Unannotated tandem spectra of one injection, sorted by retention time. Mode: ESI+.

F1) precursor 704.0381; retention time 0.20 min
very strong: 644.0125. medium: 645.0130 602.0328. weak: 685.9757 622.0170 603.0208 466.8286.

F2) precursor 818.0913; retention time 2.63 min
very strong: 197.0683. medium: 644.0073 198.0713. weak: 195.1007.

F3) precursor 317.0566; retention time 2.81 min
very strong: 299.0487. medium: 300.0531 243.0577. weak: 301.0409 266.0732 215.0719 164.0390 159.0544 157.0997 107.0098 102.0885.

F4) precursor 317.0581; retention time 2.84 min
very strong: 299.0485. medium: 300.0520 164.0382. weak: 317.0556 301.0472 243.0606 215.0582 123.0799.

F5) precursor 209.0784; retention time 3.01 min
very strong: 120.0793. medium: 121.0848 103.0540. weak: 81.0311.

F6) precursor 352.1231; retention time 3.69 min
very strong: 145.0761. medium: 171.0557 146.0781. weak: 293.1368 188.0823 178.0420 172.0584 165.0493 163.0330 147.0790 130.0650 119.0665 118.0663 91.0549.

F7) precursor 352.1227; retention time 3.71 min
very strong: 145.0756. medium: 171.0543 165.0486 146.0742 146.0609. weak: 295.0926 293.1356 189.0874 188.0812 178.0445 163.0321 134.0716 130.0693 128.0452 118.0646 91.0557.

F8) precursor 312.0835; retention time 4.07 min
very strong: 156.0768. strong: 156.0128 108.0445. medium: 245.1050 157.0768 154.0590 92.0484. weak: 230.0871 218.0243 215.0640 173.0564 165.0491 163.0343 155.0681 153.0600 149.0558 127.0470 124.0473.

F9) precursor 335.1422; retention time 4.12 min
very strong: 165.0477 164.0402. strong: 335.1439. medium: 317.1331. weak: 318.1309 275.1269 191.1080 166.0464 163.0316 132.0668 79.0534.

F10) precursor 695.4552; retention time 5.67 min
very strong: 695.4540. weak: 220.1407.

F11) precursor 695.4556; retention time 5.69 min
very strong: 695.4521. weak: 438.2020 437.1906 398.2357 119.0848 81.0689.

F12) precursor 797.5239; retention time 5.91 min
very strong: 797.5247 437.1956. medium: 795.4407 794.4422 438.2021 385.1817. weak: 439.1954 383.2152 211.0934 123.0425.

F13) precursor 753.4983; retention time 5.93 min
very strong: 753.4981. medium: 438.1967 437.1955. weak: 750.4058 453.1608 439.2068 351.1758 336.9611 238.1122 123.0411.

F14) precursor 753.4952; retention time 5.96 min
very strong: 753.4945. strong: 437.1938. weak: 751.4293 751.3730 750.4160 438.1915 237.1128.

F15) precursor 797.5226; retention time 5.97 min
very strong: 797.5244. medium: 438.1903 437.1932. weak: 385.1800 311.1484 179.0670 137.0617.

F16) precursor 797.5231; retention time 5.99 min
very strong: 797.5214. weak: 438.2013 437.1899 381.1820 123.0409.

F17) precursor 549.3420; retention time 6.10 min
very strong: 549.3434. weak: 159.1382 137.0946 123.0792.

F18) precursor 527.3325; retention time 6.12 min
very strong: 527.3286. weak: 235.1334 235.0965 181.0855 179.0713 123.0791 123.0389 99.0445 89.0582.

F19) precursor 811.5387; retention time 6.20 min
very strong: 811.5389. weak: 811.4532.

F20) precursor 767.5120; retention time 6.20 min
very strong: 767.5128. weak: 195.1011.

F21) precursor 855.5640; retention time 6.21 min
very strong: 855.5644. weak: 137.0582 123.0795.

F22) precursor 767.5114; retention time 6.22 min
very strong: 767.5147. weak: 63.7601.

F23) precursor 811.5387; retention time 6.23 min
very strong: 811.5358. weak: 267.1283.

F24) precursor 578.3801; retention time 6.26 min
very strong: 133.0844. strong: 576.3542 575.3625 80.9482. medium: 189.0519.

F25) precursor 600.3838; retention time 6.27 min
very strong: 600.3788. weak: 597.3657 361.1302 309.1696 256.0634 209.0805 133.0869 123.0419 101.0932 87.0453.

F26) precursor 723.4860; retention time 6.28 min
very strong: 723.4898. weak: 437.1883 383.2058 223.1391.

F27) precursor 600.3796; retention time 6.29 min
very strong: 600.3758. weak: 598.3710 597.8640 361.1312 295.1568 293.1404 267.1220 209.0797 177.0954 133.0845 125.0215 101.0601.

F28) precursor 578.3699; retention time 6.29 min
very strong: 578.3660. weak: 575.3441 89.0592.

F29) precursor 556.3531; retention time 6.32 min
very strong: 556.3510. weak: 554.3486 553.3364 351.1862 313.1693 279.1558 179.0684 137.0553 133.0872 103.0750 101.0977 89.0592.

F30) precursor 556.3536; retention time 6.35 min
very strong: 556.3513. weak: 518.2447 325.1659 237.1085 193.0809 179.1138 157.0162 137.0558 133.0882 123.0785 121.1020 89.0585.

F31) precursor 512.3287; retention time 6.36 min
very strong: 512.3251. medium: 89.0603. weak: 510.3218 509.8192 509.3192 223.0957 161.0923 133.0863 119.0838.

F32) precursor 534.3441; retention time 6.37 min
very strong: 534.3398. weak: 532.3085 357.1469 89.0576.

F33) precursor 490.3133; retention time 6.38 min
very strong: 490.3172. weak: 487.8039 341.2014 197.0778 177.1165 104.9007 101.0965 99.0461 89.0585.

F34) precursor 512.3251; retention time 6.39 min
very strong: 512.3231. weak: 509.8134 311.1701 181.0843 179.0674 177.0877 133.0853 123.0426 119.0847.

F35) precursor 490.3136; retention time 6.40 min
very strong: 490.3118. weak: 487.8006 487.3446 369.1883 357.1586 159.1353 133.0847 89.0614 80.9472.

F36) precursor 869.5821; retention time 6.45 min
very strong: 869.5808. weak: 869.4794.

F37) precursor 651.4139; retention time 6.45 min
very strong: 651.4116. weak: 649.4043 357.1450 295.1626 221.1136 197.0827 145.1225 133.0859 117.0923 89.0586.

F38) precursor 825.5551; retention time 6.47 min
very strong: 825.5537. weak: 381.1884.

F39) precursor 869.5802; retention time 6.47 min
very strong: 869.5792. weak: 149.0570.

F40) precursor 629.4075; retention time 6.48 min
very strong: 335.1874 189.1477 123.0407 89.0574. strong: 626.3928 357.1525 213.1106 177.1137 165.0535 117.0906.

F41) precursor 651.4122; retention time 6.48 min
very strong: 651.4113. weak: 648.4063 517.2722 357.1506 338.1025 133.0852 123.0433 101.0963 90.0650.

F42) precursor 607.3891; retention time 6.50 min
very strong: 607.3837. weak: 604.8811 604.3726 345.1958 335.1871 311.1566 293.1338 255.1226 167.0679 159.1405 145.1221 123.0864 109.0755 101.0570 89.0584.

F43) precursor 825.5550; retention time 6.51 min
very strong: 825.5551. weak: 669.3507 437.1870 357.1463 121.0594.

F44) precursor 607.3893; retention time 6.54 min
very strong: 607.3847. weak: 604.3848 530.1395 341.2079 335.1893 251.1283 211.0929 209.0785 159.1390 133.0849 123.0429 89.0584.

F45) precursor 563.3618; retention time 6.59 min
very strong: 563.3571. weak: 561.3450 560.3555 323.1426 165.0506 147.1017 123.0423 103.0737.

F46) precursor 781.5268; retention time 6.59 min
very strong: 781.5280. weak: 123.0430.

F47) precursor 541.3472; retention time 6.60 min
very strong: 541.3453. weak: 539.3390 538.8389 538.3419 371.1671 295.1462 237.1104 209.0760 195.0938 179.1104 165.0512 159.1360 133.0859.

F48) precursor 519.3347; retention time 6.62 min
very strong: 519.3324. weak: 315.1725 293.1346 171.0364 133.0847 89.0567.

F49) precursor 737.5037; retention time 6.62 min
very strong: 737.5023. weak: 735.4484 443.1895 379.1671 237.1096 159.1356 123.0774.

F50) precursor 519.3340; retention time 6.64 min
very strong: 519.3332. weak: 517.2838 516.8323 369.1887 237.1084 123.0419 89.0580.

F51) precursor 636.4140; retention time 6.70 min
very strong: 633.3874 133.0856. strong: 634.3802 633.9012 339.2046 89.0586. medium: 377.2191 358.2402 137.0552.

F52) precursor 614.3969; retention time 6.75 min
very strong: 614.3924. weak: 612.0271 611.8978 371.1633 367.2134 353.1993 339.1939 323.1453 317.2074 311.1441 237.1103 213.1110 177.1329 133.0852 123.0448 89.0580 80.9484.

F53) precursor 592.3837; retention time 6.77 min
very strong: 592.3820. weak: 589.3708 365.1386 235.1582 209.1135 177.1115 177.0890 147.0999 133.0865 105.0700 101.0968 89.0597.

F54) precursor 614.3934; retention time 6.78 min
very strong: 614.3929. weak: 611.3787 371.1583 351.1760 339.1976 267.1292 251.1241 237.1095 181.0831 159.1393 137.0562 133.0852 89.0590 87.0436.

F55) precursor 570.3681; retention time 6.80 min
very strong: 570.3669. weak: 568.3548 371.1695 320.2617 295.1592 294.1870 267.1170 253.1335 209.0812 205.0801 181.0796 159.1366 133.0857 123.0386 121.0673 105.0729 89.0590 87.0438.

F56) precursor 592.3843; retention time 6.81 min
very strong: 592.3787. weak: 589.3102 339.1980 320.2643 317.2188 237.1053 235.1406 179.1056 147.1002 133.0873.

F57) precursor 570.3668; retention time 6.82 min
very strong: 570.3663. weak: 567.3605 371.1609 323.1437 253.1078 227.1231 193.0844 181.0842 179.1047 137.0568 133.0894 101.0968 89.0613 80.9478.

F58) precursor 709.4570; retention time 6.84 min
very strong: 709.4549. weak: 203.1668 133.0858 89.0574.

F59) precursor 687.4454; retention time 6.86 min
very strong: 687.4373. weak: 685.4661 684.4210 319.1319 197.0792 195.1024 177.1143 133.0867 123.0421 117.0894 89.0584.

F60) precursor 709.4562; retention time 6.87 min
very strong: 709.4542. weak: 707.4753 706.4392 702.6902 387.0873 339.1910 237.1078 193.0807.

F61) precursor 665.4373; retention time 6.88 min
very strong: 665.4324. weak: 662.9219 661.7357 415.0872 305.0666 193.1342 133.0885 123.0415 103.0759 101.0959 89.0602.

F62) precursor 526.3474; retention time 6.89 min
very strong: 526.3452. weak: 524.6703 265.1478 235.1333 223.0961 209.0811 171.1202 137.1012 133.0884 123.0437 89.0594 83.0857.

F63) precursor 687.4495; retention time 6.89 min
very strong: 687.4446. weak: 685.4460 684.4380 311.1389 213.1096 197.0768 191.1272 177.0905 145.1216 123.0410.

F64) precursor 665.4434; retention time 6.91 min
very strong: 665.4393. weak: 663.4362 663.3845 662.4210 371.1710 351.1851 237.1125 145.1243 133.0883 123.0427 90.0624 89.0605.

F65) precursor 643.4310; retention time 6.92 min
very strong: 643.4266. weak: 640.4250 591.3893 159.1440 133.0850 123.0364 89.0627.

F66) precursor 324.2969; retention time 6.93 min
very strong: 264.2743. medium: 265.2777 252.2757. weak: 282.2857 266.2799 265.1103 253.2729 235.1356 164.0793 135.1186 121.1056 110.1046 94.0709 93.0702 82.0665 81.0620 77.0079 67.0514.

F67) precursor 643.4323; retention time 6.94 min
very strong: 643.4276. weak: 641.4291 640.4250 627.4084 561.4121 491.3069 371.1732 325.1581 295.1208 179.1123 137.0623 133.0882 101.0610 89.0583.

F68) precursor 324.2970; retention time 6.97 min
very strong: 264.2749. medium: 265.2771 252.2741 82.0666. weak: 282.2824 266.2816 235.1358 147.0826 123.0818 119.0880 111.0820 110.0976 109.1012 96.0825 95.0733 93.0698 81.0676 79.0558.

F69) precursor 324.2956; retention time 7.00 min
very strong: 264.2734. medium: 265.2769 252.2733. weak: 283.2866 282.2831 266.2813 253.2758 121.1033 109.0993 107.0871 96.0823 95.0844 93.0703 82.0663.

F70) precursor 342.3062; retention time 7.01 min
very strong: 264.2732. medium: 265.2766 252.2733. weak: 282.2841 266.2816 253.2763 135.1193 121.1027 96.0812 95.0863 82.0660.

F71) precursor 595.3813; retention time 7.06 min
very strong: 595.3826. weak: 593.7138 593.3696 593.0386 592.8812 592.6981 592.4618 592.3868 509.2672 364.2821 345.2432 281.1297 253.1381 223.0948 221.1165 159.1350 123.0410.

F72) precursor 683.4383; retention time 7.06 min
very strong: 683.4346. weak: 681.4193 446.2832 385.1835 364.2887 345.1486 283.1121 264.2666 237.1063 189.1562 181.0866 159.1352 137.0611 89.0588.

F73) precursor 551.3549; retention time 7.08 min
very strong: 551.3550. weak: 549.3046 548.8572 548.6771 548.3703 465.2525 364.2899 309.1287 281.1010 237.1102 199.0995 155.0670 133.0866 123.0390 103.0778 89.0612.

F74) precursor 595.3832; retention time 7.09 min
very strong: 595.3825. weak: 593.3796 593.3120 593.0403 592.7025 199.0946 197.0754 179.0680.

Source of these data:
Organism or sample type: Ceratotherium simum simum
MS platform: maXis
Preparation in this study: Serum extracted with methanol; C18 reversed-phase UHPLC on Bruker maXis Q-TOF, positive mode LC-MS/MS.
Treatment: digested
Extract: methanol
Material: serum
Dataset: SD Zoo - Rhino serum - 2020
Repository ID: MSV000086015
